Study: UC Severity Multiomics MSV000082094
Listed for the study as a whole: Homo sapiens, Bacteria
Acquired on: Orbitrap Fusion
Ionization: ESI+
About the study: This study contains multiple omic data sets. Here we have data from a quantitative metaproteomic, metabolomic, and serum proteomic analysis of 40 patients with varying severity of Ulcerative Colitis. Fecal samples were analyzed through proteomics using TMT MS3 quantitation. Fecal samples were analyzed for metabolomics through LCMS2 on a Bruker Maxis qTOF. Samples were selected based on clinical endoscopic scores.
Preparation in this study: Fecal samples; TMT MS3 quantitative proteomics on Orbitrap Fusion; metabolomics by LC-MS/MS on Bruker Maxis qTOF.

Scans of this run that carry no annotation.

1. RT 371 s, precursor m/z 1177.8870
    Peak m/z    Abundance
=========================
    150.1317            1
    339.2666            2
    340.2699            1
    357.2760          100
    358.2793           28
    359.2873            3
    375.2862           35
    376.2879            8
    377.2927            3
    393.2961            7
    394.3114            1
    616.1551            1
    749.5650            2
    750.5826            2
    765.3797            1
    767.5638            2
    768.5969            1
    785.5856           13
    786.5963            6
    787.6000            2
    788.5883            1

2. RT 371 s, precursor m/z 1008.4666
    Peak m/z    Abundance
=========================
    168.0376            3
    271.0294            4
    291.1792            3
    415.2767            6
    453.4001            3
    485.1941            3
    545.1912            3
    595.2599            3
    614.1790            9
    615.1842            6
    616.1747          100
    617.1744           57
    617.2542            4
    618.1706           10
    634.1804            3
    727.3862            3

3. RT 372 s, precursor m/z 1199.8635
    Peak m/z    Abundance
=========================
    359.2204            6
    415.2788          100
    416.2797           25
    432.2614            5
    433.2920           21
    807.5740           19
    808.5628            8
    987.9603            5
   1163.4974            4

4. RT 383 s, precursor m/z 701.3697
    Peak m/z    Abundance
=========================
     99.0487            6
    122.0354            5
    123.0413            8
    136.0467            5
    137.0558            8
    181.0861            5
    183.1050            6
    188.0789            5
    209.0733            6
    212.1370            5
    266.1928            5
    285.1858            5
    317.0879            4
    322.1970            5
    336.1833            5
    337.1059           12
    389.0467            7
    407.0476            7
    407.1981            5
    501.1563            5
    539.3079           10
    701.3716          100

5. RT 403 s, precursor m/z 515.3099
    Peak m/z    Abundance
=========================
     86.0940            3
     99.0412            3
    104.1056           52
    123.0395            3
    146.9823            8
    179.1032            3
    181.0818            2
    197.0789            4
    201.0647            2
    210.1076            3
    213.0740            2
    255.1145            3
    281.1273            5
    301.1460            3
    307.1478            2
    313.2673            6
    403.1500            3
    459.2421          100
    460.2354            3
    468.2135            3
    480.2923            3
    513.2861            3

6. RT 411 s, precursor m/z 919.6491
    Peak m/z    Abundance
=========================
    104.1079           14
    142.0233            1
    175.1359            2
    197.0846            1
    250.1095            1
    356.2082            1
    438.3001            2
    439.2957            2
    442.3490            1
    461.2323            1
    480.3300            3
    481.3431            1
    482.2614            5
    482.3563          100
    483.2726            2
    483.3632           39
    484.3680            5
    496.3350            2
    504.3402            4
    505.3242            1
    727.8850            2
    859.3406            1

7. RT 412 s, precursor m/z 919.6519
    Peak m/z    Abundance
=========================
    104.1087            7
    159.0913            3
    193.1244            3
    195.0581            3
    196.1478            3
    227.1202            3
    291.1477            3
    354.1826            3
    409.2191            3
    433.1713            4
    445.2865            4
    480.3410           14
    481.2636            4
    481.3372           11
    482.3575          100
    483.3578           24
    484.3562            4
    502.3194            3
    504.3307            7
    544.3254            5
    567.3084            3
    680.3150            3

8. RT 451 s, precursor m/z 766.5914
    Peak m/z    Abundance
=========================
    155.0090            3
    193.0592            1
    195.0981            3
    225.0700            2
    293.1296            1
    294.3108           21
    295.3113            3
    302.2104            2
    312.3218           11
    313.3256            4
    339.1270            1
    371.2002            1
    392.2879            3
    411.2043            1
    423.2831            2
    425.2842            1
    448.3161           10
    449.3109            5
    465.3223            2
    466.3216          100
    467.3265           23
    468.3409            3

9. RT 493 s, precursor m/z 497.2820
    Peak m/z    Abundance
=========================
    111.1185            5
    122.1020            5
    138.0547            4
    147.1131            5
    179.1085            4
    184.0709            4
    187.1043            5
    193.0786            7
    209.1140            4
    218.0939            4
    221.1172            4
    231.1645            4
    239.1243            8
    251.1223           10
    263.0876            4
    267.0890            4
    284.1673            4
    307.1148            6
    365.1700            4
    386.1959            4
    497.2838          100

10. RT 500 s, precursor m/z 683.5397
    Peak m/z    Abundance
=========================
    111.0796            5
    129.0650            4
    181.0463            5
    182.0841            4
    195.1007            5
    197.0740            6
    209.0761            4
    209.1106            7
    235.1331            5
    237.1061            9
    267.1309            6
    269.1302            4
    311.1414            8
    321.1210            5
    335.1114            4
    351.1703           11
    351.2022            7
    353.2626          100
    354.2640           21
    381.1813            6
    429.2922            4
    681.3226            5

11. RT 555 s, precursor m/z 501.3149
    Peak m/z    Abundance
=========================
    109.0983            5
    123.0414           14
    137.0928            6
    171.0997            6
    181.0823            9
    185.0722            4
    193.0857            4
    194.0932            4
    195.0960            4
    213.0474            4
    221.1113            5
    225.0751            4
    236.0934            5
    237.1096            6
    253.1464            4
    254.2541            5
    255.0530            5
    313.1577            5
    351.2242            4
    401.1963            4
    445.3524            4
    501.3200          100

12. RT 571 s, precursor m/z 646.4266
    Peak m/z    Abundance
=========================
    123.0790            7
    137.0568            9
    152.9973            6
    196.1036            6
    199.0466            8
    209.0711            8
    216.0970           10
    223.0982           11
    234.1461           14
    237.1051            7
    251.1278            6
    262.1434           15
    271.1443            8
    280.1494           16
    281.1669            8
    309.1641           10
    313.1595           17
    329.1584            7
    362.1629            6
    377.2708            6
    586.4103           12
    646.4230          100

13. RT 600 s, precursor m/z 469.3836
    Peak m/z    Abundance
=========================
     95.0772           10
     96.0876            7
    105.0706           12
    123.0411            7
    124.0556            8
    144.0145            7
    153.0836            6
    179.0398            9
    179.0678            7
    179.1016           13
    193.0834           11
    195.0988           12
    205.0838            8
    207.0996           13
    211.0921           11
    223.0953           11
    237.1901            8
    255.1180           15
    258.2172            7
    265.0945            6
    309.1192            6
    469.3838          100

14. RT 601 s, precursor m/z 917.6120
    Peak m/z    Abundance
=========================
    415.1720           57
    416.1731           20
    471.2343           84
    472.2428           18
    527.2994          100
    528.3010           27
    563.2251           15
    564.2325            6
    581.2352           57
    582.2371           16
    583.3582           12
    619.2827           26
    637.2971           49
    638.2941           18
    639.4161            8
    675.3490           28
    676.3616            7
    693.3628           22
    694.3622           10
    731.4197           18
    732.4108           11
    749.4249            9

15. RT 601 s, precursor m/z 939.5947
    Peak m/z    Abundance
=========================
    123.0835            3
    137.0644            3
    163.1201            3
    175.1042            3
    223.0895            4
    239.0841            4
    415.1655            6
    416.1721            3
    471.2273            4
    472.2484            3
    507.2456            3
    527.2996            3
    528.3074            3
    581.2314            3
    638.2900            5
    641.4183            3
    693.3921            3
    694.3518            3
    732.4158            3
    750.4136            4
    751.4342            3
    939.5959          100

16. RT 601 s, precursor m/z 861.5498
    Peak m/z    Abundance
=========================
    149.0599            5
    219.1696            9
    415.1721          100
    416.1740           21
    427.2292            5
    471.2342           81
    472.2302           22
    473.2411            6
    527.2979           72
    528.2957           28
    563.2189           16
    564.2244            9
    581.2314           37
    582.2341           12
    584.3553            6
    619.2892           12
    637.3043           14
    675.3421           14
    676.3507           12
    693.3788            8
    731.4168            7
    861.5589            6

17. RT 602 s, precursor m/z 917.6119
    Peak m/z    Abundance
=========================
    259.1697           10
    415.1691           91
    416.1740           33
    471.2336           82
    472.2368           26
    527.2963          100
    528.2980           31
    563.2230           28
    564.2245           11
    581.2358           60
    582.2361           19
    583.3489            9
    619.2859           21
    620.2870            8
    637.2963           41
    638.3013           13
    675.3469           21
    676.3572           11
    693.3563           28
    731.4080           16
    732.4163            9
    749.4271            7

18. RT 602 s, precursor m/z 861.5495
    Peak m/z    Abundance
=========================
    378.1897            5
    415.1709          100
    416.1773           23
    417.1724            6
    471.2318           75
    472.2386           10
    527.2958           61
    528.2975           21
    563.2249           15
    564.2268           10
    581.2343           24
    582.2335           15
    583.3439            7
    584.3486            6
    619.2881           17
    620.2955            5
    637.2969           14
    638.3050            4
    675.3560            7
    676.3527            8
    731.4100           12
    844.5290            5

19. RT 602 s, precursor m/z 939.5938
    Peak m/z    Abundance
=========================
     83.0521            3
    166.0897            3
    376.3839            3
    415.1671            5
    451.1548            3
    471.2480            3
    472.2375            3
    473.2394            4
    527.2983            4
    528.2961            8
    558.2987            2
    581.2486            3
    582.2573            4
    620.2933            4
    639.2867            3
    641.4192            3
    675.3406            3
    694.3632            4
    695.3638            3
    750.4383            5
    751.4365            5
    939.5909          100

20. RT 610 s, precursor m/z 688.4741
    Peak m/z    Abundance
=========================
    124.0859           12
    132.1030            8
    157.0813            8
    181.0788           14
    183.0564           17
    195.1088            8
    251.1232            8
    253.1042           10
    255.1150            8
    267.1149            9
    271.1123           11
    308.1581           22
    321.1312            9
    325.1621           15
    329.1559           12
    403.1768           17
    461.2445            8
    576.3531           16
    628.4486           22
    629.4642           13
    686.4695           11
    688.4661          100

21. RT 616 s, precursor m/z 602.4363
    Peak m/z    Abundance
=========================
    123.0383            6
    137.0589            5
    151.1466            5
    163.0682            7
    177.0927            5
    209.0865            7
    251.0871            6
    279.1549            9
    295.1123            6
    297.1244            5
    319.1842            5
    323.1402            5
    329.2809            6
    333.2027            8
    349.1917            5
    378.1797           11
    403.2386            6
    488.2891            6
    490.3118           23
    491.3068            5
    600.4205           17
    602.4355          100

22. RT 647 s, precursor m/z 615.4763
    Peak m/z    Abundance
=========================
    123.0408            7
    137.0538            7
    157.0901            6
    177.0863          100
    178.0868           15
    179.0650            7
    179.1071            7
    181.0799           16
    183.0555            7
    193.1174           60
    195.0655            7
    197.0812           12
    223.0567            7
    241.0723            6
    249.1445            8
    309.1988           23
    311.1389            7
    313.1651            7
    337.2289           39
    469.3531           14
    470.3424            6
    613.4947            6

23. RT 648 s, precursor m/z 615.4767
    Peak m/z    Abundance
=========================
    163.0728            7
    165.0524            7
    177.0884          100
    179.0781           10
    181.0851           10
    183.0600            7
    193.1178           37
    195.0589            9
    195.0952           10
    197.0743            9
    223.0652            8
    223.0874            6
    237.1075            9
    241.0669            8
    255.1239            7
    283.1114            6
    309.1971           10
    310.2053            6
    329.1512            8
    337.2330           24
    353.1519            7
    469.3357            7

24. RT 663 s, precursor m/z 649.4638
    Peak m/z    Abundance
=========================
    123.0423           10
    137.0560           10
    139.0405            9
    139.0767           12
    169.0853           10
    190.1212           13
    211.0617           12
    213.0748           27
    245.1255           10
    255.1204           10
    262.2531           10
    286.1468           14
    291.1639           10
    323.1741           10
    329.1507           11
    365.1927           11
    379.1666           10
    381.1857           10
    535.3247           12
    537.3470           12
    647.4503           22
    649.4606          100

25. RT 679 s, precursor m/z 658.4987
    Peak m/z    Abundance
=========================
    132.9922           11
    137.0577            9
    167.0639           11
    181.0821           10
    195.0952            9
    197.0782            9
    221.1123           10
    243.0857           10
    251.1295           14
    255.1136           14
    271.1126           12
    329.1486           12
    341.1505           13
    345.1538            9
    357.1519           10
    385.1840           12
    432.2370           12
    544.3544           17
    546.3705           37
    656.4821           50
    656.5681           11
    658.4893          100

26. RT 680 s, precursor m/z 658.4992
    Peak m/z    Abundance
=========================
    123.0824            6
    152.0424            5
    154.0545            6
    165.0554            9
    193.0770            6
    195.0993            8
    197.0803            6
    198.0809            7
    225.0693            8
    253.1317            6
    255.1187            6
    291.1521            8
    345.1480            7
    365.2033            6
    385.1796            7
    427.1942            6
    432.2326            6
    434.2483            7
    546.3723           22
    547.3649            9
    656.4933           24
    658.5026          100

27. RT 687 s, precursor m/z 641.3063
    Peak m/z    Abundance
=========================
    123.0405          100
    137.0565           59
    181.0818           49
    193.0822           28
    195.0983           57
    197.0761           39
    209.0767           76
    211.0941           25
    221.1144           24
    223.0896           23
    237.1071           32
    253.1039           40
    255.1192           37
    279.1192           24
    295.1521           39
    309.1312           25
    323.1456           34
    325.1596           35
    329.1541           48
    339.1391           30
    341.1538           33
    385.1804           24

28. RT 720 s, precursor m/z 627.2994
    Peak m/z    Abundance
=========================
    123.0403          100
    137.0569           43
    179.0647           22
    181.0803           45
    193.0823           31
    195.0973           41
    197.0763           39
    209.0761           29
    221.1120           19
    223.0918           26
    237.1080           31
    251.1242           27
    253.1031           31
    255.1203           28
    267.1190           28
    295.1455           17
    311.1453           21
    313.1620           18
    325.1594           28
    329.1542           31
    341.1534           26
    351.1729           17

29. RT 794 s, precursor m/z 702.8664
    Peak m/z    Abundance
=========================
     97.0661            3
    107.9688            4
    125.0884            4
    158.9635           27
    175.0460            3
    184.0724           39
    185.0747            7
    197.0901            3
    219.1631            3
    226.9499          100
    254.1464            4
    283.1073            4
    343.1419            3
    362.9225           12
    363.9201            3
    367.1895            3
    369.1891            3
    430.9199            3
    442.1172            3
    489.8761            3
    494.2362            3
    620.4179            4
